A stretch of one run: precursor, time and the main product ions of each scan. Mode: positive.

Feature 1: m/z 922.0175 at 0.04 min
301.124(5)  565.963(6)  790.017(4)  922.006(100)

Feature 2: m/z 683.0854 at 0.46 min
225.044(4)  269.934(3)  528.981(3)  540.016(8)  621.881(6)  621.956(21)  622.034(100)  622.990(13)  623.025(13)  623.997(4)

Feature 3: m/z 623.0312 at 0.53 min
331.954(11)  393.969(24)  413.978(15)  415.973(16)  455.988(22)  475.992(20)  477.988(36)  540.006(100)  558.019(33)  623.033(95)

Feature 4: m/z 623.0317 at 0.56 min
331.951(14)  393.969(26)  413.977(18)  415.973(16)  455.986(23)  475.993(25)  477.988(40)  540.007(100)  558.017(33)  623.031(93)

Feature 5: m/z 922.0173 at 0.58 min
268.114(5)  301.133(7)  420.005(4)  568.742(5)  644.004(6)  678.014(4)  922.014(100)

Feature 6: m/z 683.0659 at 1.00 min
349.055(3)  355.076(2)  359.029(4)  477.989(5)  540.004(7)  621.817(2)  621.961(15)  622.031(100)  623.040(11)  624.031(3)

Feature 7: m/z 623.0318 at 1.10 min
393.971(23)  413.974(14)  415.970(15)  455.987(19)  475.992(24)  477.989(42)  540.004(100)  541.008(14)  558.016(35)  623.032(93)

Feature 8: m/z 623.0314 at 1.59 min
331.954(13)  393.971(25)  413.976(14)  415.971(15)  455.988(21)  475.995(26)  477.987(36)  540.006(100)  558.018(34)  623.031(92)

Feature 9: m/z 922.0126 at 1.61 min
789.884(8)  922.021(100)

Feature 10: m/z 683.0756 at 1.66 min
296.983(3)  355.071(5)  394.904(3)  455.998(4)  477.995(4)  539.946(4)  540.007(13)  621.818(4)  622.034(100)  623.037(16)

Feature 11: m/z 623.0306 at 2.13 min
393.970(21)  413.977(12)  415.968(14)  455.988(20)  475.994(22)  477.989(39)  540.006(100)  541.009(12)  558.020(29)  623.032(93)

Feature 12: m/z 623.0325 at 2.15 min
331.952(13)  393.970(26)  413.975(15)  415.973(15)  455.989(25)  475.994(26)  477.990(40)  540.006(100)  558.017(34)  623.032(89)

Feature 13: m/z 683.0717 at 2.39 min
310.977(5)  352.935(5)  455.988(7)  540.015(12)  541.038(6)  555.099(5)  621.906(10)  622.033(100)  623.001(11)  623.047(18)

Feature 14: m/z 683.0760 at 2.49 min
150.047(4)  193.028(3)  464.816(5)  477.996(3)  540.018(8)  557.995(4)  602.025(4)  621.922(11)  622.029(100)  623.034(13)

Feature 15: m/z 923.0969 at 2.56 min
300.948(3)  300.984(2)  301.071(100)  302.074(12)  303.040(3)  303.078(4)  324.064(2)  677.962(2)

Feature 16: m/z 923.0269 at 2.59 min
301.015(9)  301.070(100)  302.075(19)  303.068(9)  304.062(2)  644.002(3)

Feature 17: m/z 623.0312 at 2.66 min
331.952(14)  393.970(23)  413.978(13)  415.971(14)  455.987(22)  475.992(25)  477.988(42)  540.005(100)  558.016(38)  623.032(96)

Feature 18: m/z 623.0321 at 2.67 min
331.953(15)  393.971(23)  413.976(16)  415.969(15)  455.987(23)  475.994(23)  477.989(39)  540.007(100)  558.019(34)  623.032(86)

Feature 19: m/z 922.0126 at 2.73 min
169.948(5)  210.070(6)  226.027(8)  251.135(5)  301.013(12)  301.072(100)  302.071(13)  303.077(8)  323.055(6)  922.018(89)

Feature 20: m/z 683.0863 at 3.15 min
208.064(4)  385.184(4)  413.971(7)  434.139(4)  540.002(10)  621.886(6)  621.951(11)  622.031(100)  623.021(13)  624.064(5)

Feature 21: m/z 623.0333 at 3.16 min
393.970(25)  413.978(16)  415.972(13)  455.986(18)  475.995(26)  477.988(42)  540.005(100)  541.007(13)  558.015(33)  623.031(95)

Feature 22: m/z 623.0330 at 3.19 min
393.969(24)  413.976(15)  415.972(14)  455.986(18)  475.992(27)  477.988(39)  540.007(100)  541.010(12)  558.016(34)  623.033(87)

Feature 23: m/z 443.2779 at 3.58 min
183.115(22)  207.116(27)  239.183(22)  249.163(100)  250.171(25)  267.174(100)  268.178(24)  279.209(48)  285.186(37)  297.220(37)

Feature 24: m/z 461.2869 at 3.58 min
101.057(24)  157.098(29)  159.111(22)  171.115(22)  187.145(40)  249.158(100)  267.173(99)  279.207(68)  285.173(30)  297.220(51)

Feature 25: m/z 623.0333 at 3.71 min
331.954(13)  393.970(24)  413.976(16)  415.972(17)  455.987(21)  475.995(25)  477.991(37)  540.006(100)  558.018(37)  623.032(99)

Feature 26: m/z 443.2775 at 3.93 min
101.057(26)  105.066(21)  143.080(19)  195.115(22)  213.135(22)  249.159(48)  251.176(22)  267.170(100)  269.185(31)  279.206(25)

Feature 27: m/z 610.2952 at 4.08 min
148.000(30)  433.271(13)  451.280(19)  469.291(92)  470.299(13)  487.302(100)  488.303(19)  558.283(14)  576.289(24)  594.309(33)

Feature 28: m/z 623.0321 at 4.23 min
393.969(21)  413.976(14)  415.972(13)  455.987(18)  475.991(22)  477.988(38)  540.006(100)  541.007(12)  558.015(36)  623.032(98)

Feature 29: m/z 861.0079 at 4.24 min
238.073(100)  502.298(62)  503.300(20)  520.308(90)  521.311(31)  538.319(81)  539.323(30)  556.328(84)  557.333(29)  574.339(60)

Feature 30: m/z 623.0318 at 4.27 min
393.970(21)  413.977(16)  415.972(16)  455.988(20)  475.993(23)  477.989(39)  540.006(98)  541.011(13)  558.015(34)  623.031(100)

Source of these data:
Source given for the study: animalia
MS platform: maXis
Preparation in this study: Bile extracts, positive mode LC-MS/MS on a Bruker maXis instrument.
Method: positive mode LC-MS/MS, maXis
Material: bile
Data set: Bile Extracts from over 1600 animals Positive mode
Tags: Bile Acids, Animals, Bile Salts
